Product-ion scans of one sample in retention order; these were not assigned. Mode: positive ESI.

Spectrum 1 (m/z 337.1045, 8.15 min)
M/Z  rel. int. %
95.086  39
111.084  50
114.119  19
162.967  4
184.884  6
235.120  25
273.310  33
299.700  11
335.331  44
337.105  100

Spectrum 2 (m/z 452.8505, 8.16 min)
M/Z  rel. int. %
81.031  19
101.095  23
115.076  20
115.111  100
117.091  65
173.154  100
175.133  51
185.141  20
193.141  13
231.197  22
232.200  16
233.181  45
234.174  15
291.219  15

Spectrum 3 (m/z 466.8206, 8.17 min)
M/Z  rel. int. %
80.946  23
89.057  17
105.080  18
115.113  39
116.116  20
116.135  18
119.092  20
133.087  36
173.154  19
239.160  19
371.245  30
446.337  20
456.341  18
466.818  100

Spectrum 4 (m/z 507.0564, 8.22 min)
M/Z  rel. int. %
115.111  91
186.126  54
207.094  48
231.195  91
243.172  94
269.725  49
272.202  98
290.030  54
301.222  100
339.245  57
369.286  48
438.297  50
446.820  52
484.348  48

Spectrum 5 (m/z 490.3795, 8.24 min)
M/Z  rel. int. %
115.111  100
117.091  98
117.111  33
173.155  75
225.174  32
231.194  52
269.724  31
272.201  43
322.833  30
405.311  31
429.278  36
481.879  33
482.883  38
485.333  36

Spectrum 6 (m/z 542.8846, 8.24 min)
M/Z  rel. int. %
115.074  53
127.111  51
157.126  55
158.131  41
188.966  47
206.137  100
250.975  43
277.070  44
464.895  43
475.325  43
494.193  42
495.387  60
532.387  43
538.975  53

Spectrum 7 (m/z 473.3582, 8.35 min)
M/Z  rel. int. %
87.041  12
101.098  13
115.075  24
115.111  53
116.115  11
117.092  100
135.100  12
137.104  15
173.153  41
175.134  45
175.166  12
233.175  31
234.187  15
407.297  14

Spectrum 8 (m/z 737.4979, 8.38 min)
M/Z  rel. int. %
99.080  26
101.098  37
115.074  35
115.112  100
117.091  92
173.152  89
175.133  89
176.136  26
203.162  19
217.180  18
231.197  40
233.176  29
291.216  25
407.299  26

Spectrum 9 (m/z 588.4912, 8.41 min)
M/Z  rel. int. %
81.029  95
84.090  100
115.111  79
253.290  82
270.720  78
272.260  78
280.262  92
331.268  97
368.286  75
369.377  99
483.364  72
489.335  83
578.888  87
583.445  72

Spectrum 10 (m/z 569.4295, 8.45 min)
M/Z  rel. int. %
94.974  56
101.095  43
117.086  46
157.122  100
206.138  44
221.139  39
335.666  44
349.252  47
389.316  49
429.280  41
445.149  52
507.754  53
545.846  42
561.405  41

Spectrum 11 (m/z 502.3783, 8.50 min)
M/Z  rel. int. %
115.071  16
115.111  75
117.091  100
159.133  24
166.134  15
173.156  41
175.132  27
175.159  16
176.138  18
206.939  16
233.173  24
234.185  32
249.212  15
500.393  25

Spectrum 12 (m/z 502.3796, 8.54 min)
M/Z  rel. int. %
99.080  7
115.079  8
115.111  57
116.115  9
117.091  100
118.093  9
159.140  9
173.154  32
174.156  9
175.133  35
176.136  8
233.175  26
234.176  10
291.217  8

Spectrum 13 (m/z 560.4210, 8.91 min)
M/Z  rel. int. %
81.032  9
99.080  16
101.097  22
115.112  88
116.114  10
117.091  100
145.122  9
173.154  55
174.148  10
175.133  65
233.174  43
291.222  11
349.258  12
407.301  13

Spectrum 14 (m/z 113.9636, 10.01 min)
M/Z  rel. int. %
90.020  17
90.943  16
94.943  13
104.011  17
104.954  10
108.012  20
109.015  18
111.020  19
113.963  100

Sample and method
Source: Homo sapiens
Instrument: maXis
This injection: method: C18 positive ESI, maXis Q-TOF; material: skin swab, Armpit; time: week 8; clinical group: healthy; treatment: personal products resumed
Dataset: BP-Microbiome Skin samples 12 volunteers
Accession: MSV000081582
